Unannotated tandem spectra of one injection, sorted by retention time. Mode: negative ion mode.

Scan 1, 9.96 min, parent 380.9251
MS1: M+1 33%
| Ion m/z | rel. int. |
| :--- | :--- |
| 42.0035 | 250 |
| 42.9984 | 250 |
| 57.9746 | 214 |
| 59.0150 | 500 |
| 61.9902 | 250 |
| 64.9535 | 214 |
| 78.9168 | 250 |
| 79.9577 | 250 |
| 83.0493 | 214 |
| 83.8890 | 214 |
| 96.9770 | 250 |
| 124.0059 | 214 |
| 125.0644 | 214 |
| 128.0078 | 214 |
| 156.9391 | 214 |
| 180.8885 | 214 |
| 183.0211 | 250 |
| 207.0067 | 500 |
| 256.8854 | 500 |
| 258.9279 | 250 |
| 280.9053 | 1000 |
| 296.8591 | 250 |
| 297.1570 | 750 |
| 302.8771 | 250 |
| 304.9301 | 250 |
| 318.8974 | 1000 |
| 339.1992 | 500 |
| 362.8902 | 1000 |

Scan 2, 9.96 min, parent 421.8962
| Ion m/z | rel. int. |
| :--- | :--- |
| 59.0129 | 200 |
| 61.9880 | 400 |
| 78.9605 | 171 |
| 80.9611 | 171 |
| 85.0320 | 171 |
| 97.0684 | 171 |
| 98.9633 | 171 |
| 108.9824 | 171 |
| 119.0180 | 400 |
| 121.9441 | 171 |
| 124.0059 | 400 |
| 125.9965 | 200 |
| 224.0951 | 200 |
| 242.1058 | 200 |
| 254.9027 | 200 |
| 274.8847 | 800 |
| 275.8828 | 200 |
| 281.9567 | 200 |
| 302.8893 | 200 |
| 318.8849 | 1000 |
| 336.9048 | 400 |
| 337.2144 | 200 |
| 338.8861 | 200 |
| 343.8479 | 200 |
| 359.8421 | 200 |
| 385.8251 | 200 |
| 385.9383 | 200 |
| 403.8687 | 600 |

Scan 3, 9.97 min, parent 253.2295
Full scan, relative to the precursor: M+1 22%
| Ion m/z | rel. int. |
| :--- | :--- |
| 59.0150 | 200 |
| 61.9935 | 200 |
| 78.9206 | 1000 |
| 84.0165 | 171 |
| 85.0035 | 171 |
| 92.0037 | 171 |
| 110.0398 | 171 |
| 115.0442 | 171 |
| 126.9099 | 171 |
| 127.0714 | 171 |
| 148.0461 | 171 |
| 176.9318 | 171 |
| 178.0570 | 171 |
| 191.9974 | 171 |
| 198.9604 | 200 |
| 202.1905 | 171 |
| 206.9521 | 171 |
| 207.1584 | 171 |

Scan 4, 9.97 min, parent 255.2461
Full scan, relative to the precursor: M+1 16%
| Ion m/z | rel. int. |
| :--- | :--- |
| 41.9990 | 1000 |
| 59.0150 | 144 |
| 61.9891 | 48 |
| 78.9143 | 41 |
| 80.9181 | 144 |
| 85.0307 | 48 |
| 92.0185 | 41 |
| 94.9835 | 41 |
| 98.0080 | 41 |
| 111.0415 | 41 |
| 113.0631 | 48 |
| 125.0581 | 41 |
| 136.9381 | 48 |
| 148.0068 | 41 |
| 154.9437 | 144 |
| 156.0144 | 41 |
| 166.0423 | 41 |
| 173.8665 | 41 |
| 176.9299 | 41 |
| 178.9845 | 48 |
| 191.1008 | 41 |
| 192.0636 | 41 |
| 192.8981 | 48 |
| 193.0972 | 41 |
| 211.1642 | 41 |
| 218.8791 | 48 |
| 236.9015 | 144 |
| 237.2239 | 144 |

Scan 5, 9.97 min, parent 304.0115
| Ion m/z | rel. int. |
| :--- | :--- |
| 59.0128 | 55 |
| 61.9880 | 1000 |
| 65.9951 | 24 |
| 68.9967 | 24 |
| 73.0515 | 24 |
| 80.9181 | 111 |
| 81.9554 | 24 |
| 83.0557 | 24 |
| 97.0656 | 24 |
| 100.0455 | 55 |
| 101.9805 | 24 |
| 108.0747 | 24 |
| 109.0191 | 24 |
| 116.9299 | 28 |
| 122.9829 | 24 |
| 124.0043 | 28 |
| 126.0533 | 24 |
| 132.0119 | 24 |
| 136.0106 | 24 |
| 138.0289 | 24 |
| 154.9437 | 24 |
| 163.0248 | 24 |
| 166.1003 | 24 |
| 176.0412 | 24 |
| 181.0132 | 24 |
| 190.0222 | 28 |
| 194.9078 | 24 |
| 241.9199 | 28 |

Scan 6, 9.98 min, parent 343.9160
| Ion m/z | rel. int. |
| :--- | :--- |
| 59.0150 | 108 |
| 61.9891 | 431 |
| 73.0346 | 92 |
| 78.9168 | 92 |
| 89.0131 | 92 |
| 92.9294 | 92 |
| 96.9576 | 92 |
| 108.0645 | 92 |
| 117.9274 | 108 |
| 119.0180 | 108 |
| 119.9520 | 92 |
| 124.0027 | 215 |
| 125.0455 | 92 |
| 134.0184 | 108 |
| 135.0355 | 92 |
| 135.9384 | 92 |
| 141.0068 | 92 |
| 143.9894 | 92 |
| 144.9573 | 92 |
| 156.0881 | 92 |
| 156.9672 | 92 |
| 161.0410 | 92 |
| 176.0431 | 108 |
| 194.0357 | 92 |
| 214.9157 | 108 |
| 222.9877 | 92 |
| 258.9187 | 1000 |
| 284.2692 | 215 |

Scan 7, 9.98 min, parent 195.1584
| Ion m/z | rel. int. |
| :--- | :--- |
| 59.0161 | 22 |
| 59.9634 | 12 |
| 60.9940 | 12 |
| 66.0065 | 12 |
| 76.9702 | 121 |
| 79.9564 | 12 |
| 80.9648 | 12 |
| 85.0294 | 12 |
| 94.9794 | 34 |
| 96.9632 | 22 |
| 99.9260 | 34 |
| 108.0177 | 12 |
| 114.9281 | 22 |
| 116.9284 | 259 |
| 130.9935 | 12 |
| 132.8642 | 22 |
| 136.9463 | 12 |
| 151.0484 | 12 |
| 158.9187 | 127 |
| 159.8893 | 588 |
| 176.8944 | 1000 |
| 177.8958 | 22 |

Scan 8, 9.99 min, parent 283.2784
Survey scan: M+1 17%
| Ion m/z | rel. int. |
| :--- | :--- |
| 59.0128 | 500 |
| 61.9868 | 762 |
| 83.0480 | 1000 |
| 163.0159 | 500 |
| 265.2478 | 762 |

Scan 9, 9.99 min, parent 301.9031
| Ion m/z | rel. int. |
| :--- | :--- |
| 41.9963 | 250 |
| 43.0003 | 500 |
| 59.0118 | 250 |
| 61.9902 | 1000 |
| 66.0100 | 250 |
| 78.0368 | 214 |
| 78.9169 | 1000 |
| 79.9565 | 214 |
| 98.0317 | 214 |
| 119.0166 | 214 |
| 121.0133 | 214 |
| 123.0189 | 214 |
| 126.0061 | 500 |
| 126.9021 | 214 |
| 128.0365 | 214 |
| 132.8660 | 214 |
| 134.9850 | 214 |
| 140.9953 | 214 |
| 158.0397 | 214 |
| 184.0741 | 214 |
| 195.9217 | 214 |
| 198.9566 | 250 |
| 201.9690 | 214 |
| 206.1404 | 214 |
| 217.1095 | 214 |
| 221.8960 | 214 |
| 222.1473 | 214 |
| 255.9697 | 250 |

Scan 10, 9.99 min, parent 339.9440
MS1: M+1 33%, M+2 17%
| Ion m/z | rel. int. |
| :--- | :--- |
| 42.9966 | 53 |
| 45.9950 | 53 |
| 58.0325 | 53 |
| 59.0140 | 185 |
| 60.0157 | 53 |
| 61.9880 | 1000 |
| 63.0023 | 53 |
| 78.9169 | 53 |
| 79.9565 | 53 |
| 119.9782 | 53 |
| 138.9867 | 53 |
| 152.0156 | 53 |
| 159.0713 | 53 |
| 160.8879 | 53 |
| 166.0950 | 53 |
| 178.9114 | 53 |
| 183.0155 | 62 |
| 184.0226 | 62 |
| 193.0330 | 53 |
| 196.9044 | 53 |
| 197.0346 | 62 |
| 198.0380 | 53 |
| 199.0122 | 53 |
| 200.0464 | 53 |
| 257.9160 | 62 |
| 277.8847 | 62 |
| 283.2587 | 62 |
| 321.8885 | 62 |

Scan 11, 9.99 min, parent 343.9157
| Ion m/z | rel. int. |
| :--- | :--- |
| 45.0006 | 214 |
| 60.9183 | 214 |
| 61.9880 | 500 |
| 78.9231 | 214 |
| 92.0213 | 214 |
| 124.0060 | 214 |
| 126.0582 | 214 |
| 126.9005 | 214 |
| 139.1325 | 214 |
| 155.9970 | 214 |
| 162.8976 | 214 |
| 173.9445 | 214 |
| 198.9586 | 250 |
| 202.0769 | 214 |
| 211.0930 | 214 |
| 212.0967 | 214 |
| 217.9261 | 214 |
| 220.1077 | 214 |
| 223.9543 | 214 |
| 225.9778 | 214 |
| 240.9049 | 214 |
| 243.1107 | 214 |
| 257.0253 | 214 |
| 257.9724 | 214 |
| 258.9303 | 1000 |
| 264.0045 | 214 |
| 284.2648 | 1000 |
| 340.1941 | 500 |

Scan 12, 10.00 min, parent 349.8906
| Ion m/z | rel. int. |
| :--- | :--- |
| 41.9999 | 214 |
| 59.0161 | 250 |
| 61.9891 | 500 |
| 78.9169 | 500 |
| 105.9958 | 214 |
| 118.9507 | 214 |
| 119.9767 | 214 |
| 123.0064 | 214 |
| 124.0091 | 250 |
| 126.9053 | 1000 |
| 132.0492 | 214 |
| 134.9948 | 214 |
| 146.9779 | 214 |
| 148.0224 | 214 |
| 163.0304 | 214 |
| 181.0683 | 214 |
| 203.0129 | 214 |
| 232.0429 | 214 |
| 236.0266 | 214 |
| 247.9972 | 214 |
| 248.1344 | 214 |
| 249.9463 | 214 |
| 255.0645 | 214 |
| 257.9295 | 214 |
| 258.9258 | 214 |
| 263.9337 | 214 |
| 265.1428 | 250 |
| 349.8862 | 500 |

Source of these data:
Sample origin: Haliotis discus hannai
Instrument: ABI Sciex 5600 TripleTOF
Method: negative ion mode, HILIC
Treatment: 31 °C acute heat for 3 hours
Acclimation: 30 °C for 62 days
Material: hepatopancreas
This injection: chromatography: HILIC; Acquity UPLC BEH Amide (100 x 2.1mm, 1.7µm); heat exposure: group H exposure to 31°C for 3hours
Dataset: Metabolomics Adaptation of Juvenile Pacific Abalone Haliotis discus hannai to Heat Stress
